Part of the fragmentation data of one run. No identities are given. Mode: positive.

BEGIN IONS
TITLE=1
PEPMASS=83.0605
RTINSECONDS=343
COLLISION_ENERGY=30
83.0605 100
56.0499 2
END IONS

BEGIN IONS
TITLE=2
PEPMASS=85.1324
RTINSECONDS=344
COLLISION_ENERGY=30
68.1297 100
85.1324 48
66.1156 48
END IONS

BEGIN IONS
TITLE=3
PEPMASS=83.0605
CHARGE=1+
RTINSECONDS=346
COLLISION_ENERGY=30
83.0606 100
56.0499 2
END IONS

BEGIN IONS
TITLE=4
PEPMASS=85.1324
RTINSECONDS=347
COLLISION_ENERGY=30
68.1297 100
66.1156 47
85.1324 46
END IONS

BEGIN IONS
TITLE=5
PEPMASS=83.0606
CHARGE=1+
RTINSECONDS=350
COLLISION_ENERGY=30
83.0605 100
56.0499 2
END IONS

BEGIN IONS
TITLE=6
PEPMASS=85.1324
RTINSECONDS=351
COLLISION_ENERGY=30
68.1297 100
66.1156 47
85.1324 45
END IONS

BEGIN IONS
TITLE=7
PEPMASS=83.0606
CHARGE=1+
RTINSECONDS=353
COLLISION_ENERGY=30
83.0605 100
56.0499 2
END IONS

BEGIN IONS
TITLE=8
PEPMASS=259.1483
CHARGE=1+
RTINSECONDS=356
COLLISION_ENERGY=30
197.8535 100
138.1421 22
END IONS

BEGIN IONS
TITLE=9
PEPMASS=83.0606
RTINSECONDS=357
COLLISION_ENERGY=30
83.0606 100
56.0499 2
END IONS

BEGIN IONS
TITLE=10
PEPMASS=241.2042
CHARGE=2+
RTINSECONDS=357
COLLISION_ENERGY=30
58.0655 100
342.2649 62
241.2043 58
123.1172 30
81.0701 14
140.1439 8
343.2686 7
84.0810 6
464.3726 2
57.0703 2
END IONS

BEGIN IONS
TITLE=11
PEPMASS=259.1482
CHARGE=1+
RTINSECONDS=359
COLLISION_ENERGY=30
259.1465 100
122.0753 70
73.8797 69
121.9651 69
237.1624 68
END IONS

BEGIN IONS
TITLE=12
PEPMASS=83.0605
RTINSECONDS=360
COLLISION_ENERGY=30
83.0605 100
56.0498 2
END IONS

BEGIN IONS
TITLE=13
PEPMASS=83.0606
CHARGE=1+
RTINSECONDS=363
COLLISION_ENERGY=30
83.0606 100
56.0499 2
END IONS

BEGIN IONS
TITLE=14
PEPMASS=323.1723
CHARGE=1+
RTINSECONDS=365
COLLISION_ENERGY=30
59.0607 100
304.1744 3
END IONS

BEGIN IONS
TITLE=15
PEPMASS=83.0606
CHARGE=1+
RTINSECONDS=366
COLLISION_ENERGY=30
83.0606 100
56.0499 2
END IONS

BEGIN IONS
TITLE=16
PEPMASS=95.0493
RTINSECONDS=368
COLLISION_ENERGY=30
95.0494 100
67.0545 11
END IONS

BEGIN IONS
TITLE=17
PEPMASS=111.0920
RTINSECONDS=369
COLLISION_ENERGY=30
111.0920 100
70.0653 19
END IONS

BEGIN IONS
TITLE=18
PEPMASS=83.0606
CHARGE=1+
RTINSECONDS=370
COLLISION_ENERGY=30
83.0605 100
56.0499 2
END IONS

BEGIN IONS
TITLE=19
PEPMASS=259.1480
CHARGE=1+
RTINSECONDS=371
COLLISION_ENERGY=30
259.1448 100
238.2240 92
119.9988 83
END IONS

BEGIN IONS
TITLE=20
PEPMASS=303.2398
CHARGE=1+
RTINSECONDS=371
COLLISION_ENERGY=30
59.0607 100
180.1021 6
271.0921 4
85.6999 3
68.8473 3
END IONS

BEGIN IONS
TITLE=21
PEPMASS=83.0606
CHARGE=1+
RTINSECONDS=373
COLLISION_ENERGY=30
83.0606 100
56.0499 2
END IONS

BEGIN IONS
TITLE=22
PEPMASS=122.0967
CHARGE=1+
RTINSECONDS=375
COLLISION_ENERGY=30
122.0967 100
79.0544 1
END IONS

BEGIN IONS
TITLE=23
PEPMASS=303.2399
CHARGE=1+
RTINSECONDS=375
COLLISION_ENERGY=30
59.0607 100
180.1023 37
188.8248 6
224.1364 6
END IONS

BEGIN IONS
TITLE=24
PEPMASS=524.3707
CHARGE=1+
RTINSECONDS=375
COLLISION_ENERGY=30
59.0607 100
END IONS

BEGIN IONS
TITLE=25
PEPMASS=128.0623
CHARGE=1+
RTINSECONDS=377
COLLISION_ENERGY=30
128.0624 100
107.0815 1
73.9861 1
54.9204 1
END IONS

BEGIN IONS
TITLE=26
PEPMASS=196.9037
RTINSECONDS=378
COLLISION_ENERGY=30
155.0869 100
169.1009 91
182.1104 90
END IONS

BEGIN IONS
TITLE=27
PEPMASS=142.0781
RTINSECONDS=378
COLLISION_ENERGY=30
142.0784 100
86.0964 25
96.0525 19
55.0715 3
70.8991 3
END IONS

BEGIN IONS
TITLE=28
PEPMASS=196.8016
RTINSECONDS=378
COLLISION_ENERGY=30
95.0856 100
84.0445 93
81.0699 68
155.0858 52
182.1083 40
169.1019 35
67.0546 34
END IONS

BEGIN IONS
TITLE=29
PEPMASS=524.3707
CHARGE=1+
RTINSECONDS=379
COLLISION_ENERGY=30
59.0607 100
END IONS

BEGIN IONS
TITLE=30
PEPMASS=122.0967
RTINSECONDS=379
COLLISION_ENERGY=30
122.0967 100
79.0544 1
END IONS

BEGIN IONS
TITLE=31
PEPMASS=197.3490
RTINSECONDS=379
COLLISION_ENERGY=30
95.0855 100
END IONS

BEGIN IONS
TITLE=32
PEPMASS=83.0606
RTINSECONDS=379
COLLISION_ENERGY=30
83.0606 100
56.0500 2
END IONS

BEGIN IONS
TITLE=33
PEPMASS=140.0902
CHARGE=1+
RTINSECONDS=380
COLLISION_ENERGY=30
140.0901 100
97.0842 8
113.0792 3
96.0446 1
END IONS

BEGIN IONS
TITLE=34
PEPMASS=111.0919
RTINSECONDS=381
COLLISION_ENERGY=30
111.0919 100
70.0654 21
END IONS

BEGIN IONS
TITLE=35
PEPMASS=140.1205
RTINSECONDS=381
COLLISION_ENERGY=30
97.0842 100
113.0792 29
95.0686 8
END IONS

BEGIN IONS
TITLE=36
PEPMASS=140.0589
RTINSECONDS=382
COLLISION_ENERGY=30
97.0842 100
113.0792 29
95.0688 7
END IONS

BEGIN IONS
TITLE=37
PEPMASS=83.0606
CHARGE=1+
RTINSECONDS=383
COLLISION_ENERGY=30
83.0606 100
56.0499 2
END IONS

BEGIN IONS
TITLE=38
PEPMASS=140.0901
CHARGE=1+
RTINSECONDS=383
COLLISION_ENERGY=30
140.0901 100
97.0843 7
113.0793 2
END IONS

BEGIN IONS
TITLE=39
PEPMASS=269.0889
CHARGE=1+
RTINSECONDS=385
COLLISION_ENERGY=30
137.0462 100
END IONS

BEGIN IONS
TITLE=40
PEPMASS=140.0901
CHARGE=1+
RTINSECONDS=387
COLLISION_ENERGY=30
140.0901 100
97.0842 7
113.0794 2
END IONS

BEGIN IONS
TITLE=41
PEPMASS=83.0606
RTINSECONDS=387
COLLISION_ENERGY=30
83.0606 100
56.0500 2
END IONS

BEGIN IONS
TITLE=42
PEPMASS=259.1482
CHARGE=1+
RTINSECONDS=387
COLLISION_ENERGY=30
198.8197 100
82.4558 86
152.8329 82
END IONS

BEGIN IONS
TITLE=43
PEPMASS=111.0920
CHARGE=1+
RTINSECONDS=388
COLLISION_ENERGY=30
111.0919 100
70.0654 23
END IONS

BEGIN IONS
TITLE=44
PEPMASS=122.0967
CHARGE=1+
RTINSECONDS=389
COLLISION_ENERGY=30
122.0967 100
79.0545 1
END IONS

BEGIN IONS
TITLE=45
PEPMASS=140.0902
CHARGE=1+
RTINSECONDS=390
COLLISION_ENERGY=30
140.0901 100
97.0842 7
113.0791 3
96.0445 1
END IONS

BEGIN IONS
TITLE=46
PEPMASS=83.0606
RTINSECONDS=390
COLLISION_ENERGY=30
83.0606 100
56.0499 2
END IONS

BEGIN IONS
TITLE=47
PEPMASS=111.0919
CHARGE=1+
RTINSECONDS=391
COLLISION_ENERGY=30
111.0919 100
70.0653 23
END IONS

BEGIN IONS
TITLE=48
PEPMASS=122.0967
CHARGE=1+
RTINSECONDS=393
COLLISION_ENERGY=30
122.0967 100
79.0542 1
END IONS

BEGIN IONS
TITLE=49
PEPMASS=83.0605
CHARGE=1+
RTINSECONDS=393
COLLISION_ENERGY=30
83.0606 100
56.0498 2
END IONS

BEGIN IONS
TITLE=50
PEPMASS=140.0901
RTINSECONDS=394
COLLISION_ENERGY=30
140.0901 100
97.0841 7
113.0790 2
96.0445 1
112.0957 1
END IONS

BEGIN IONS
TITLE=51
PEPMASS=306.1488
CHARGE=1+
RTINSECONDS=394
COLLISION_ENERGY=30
261.0909 100
289.1471 41
160.0952 29
55.0521 23
END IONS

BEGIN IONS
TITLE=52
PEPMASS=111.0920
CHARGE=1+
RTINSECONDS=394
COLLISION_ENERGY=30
111.0919 100
70.0653 23
END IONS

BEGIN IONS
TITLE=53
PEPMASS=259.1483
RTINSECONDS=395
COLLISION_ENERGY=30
166.8350 100
94.9468 86
END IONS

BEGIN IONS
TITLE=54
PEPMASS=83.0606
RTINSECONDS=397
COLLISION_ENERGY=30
83.0606 100
56.0499 1
END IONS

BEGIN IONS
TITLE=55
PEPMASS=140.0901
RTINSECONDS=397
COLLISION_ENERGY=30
140.0901 100
97.0843 7
102.7917 1
73.5056 1
61.6720 1
51.7507 1
END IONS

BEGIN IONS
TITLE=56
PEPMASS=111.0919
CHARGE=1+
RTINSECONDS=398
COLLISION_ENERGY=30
111.0919 100
70.0654 21
END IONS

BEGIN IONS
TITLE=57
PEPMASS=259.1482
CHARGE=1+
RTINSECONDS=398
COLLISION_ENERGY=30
127.0699 100
149.7131 77
66.8357 71
65.8865 67
67.1317 66
60.1164 64
79.2881 61
END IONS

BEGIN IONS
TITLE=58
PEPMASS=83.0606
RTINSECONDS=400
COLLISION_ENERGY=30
83.0605 100
56.0499 2
END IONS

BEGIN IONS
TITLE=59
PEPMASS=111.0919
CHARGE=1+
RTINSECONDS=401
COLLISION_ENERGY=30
111.0919 100
70.0653 22
END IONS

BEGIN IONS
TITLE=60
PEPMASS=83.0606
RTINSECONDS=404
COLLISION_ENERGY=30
83.0606 100
56.0498 2
END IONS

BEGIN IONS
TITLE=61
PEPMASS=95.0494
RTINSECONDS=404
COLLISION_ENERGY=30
95.0495 100
82.0505 7
END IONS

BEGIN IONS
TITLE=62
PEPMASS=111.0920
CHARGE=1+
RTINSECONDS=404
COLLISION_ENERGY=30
111.0919 100
70.0653 23
END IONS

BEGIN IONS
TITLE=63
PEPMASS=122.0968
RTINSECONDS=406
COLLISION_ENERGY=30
122.0967 100
79.0542 1
END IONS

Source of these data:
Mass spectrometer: Thermo Q Exactive Plus Orbitrap
Run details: method: HILIC, positive mode; run type: pooled QC; material: Jejunum
Title: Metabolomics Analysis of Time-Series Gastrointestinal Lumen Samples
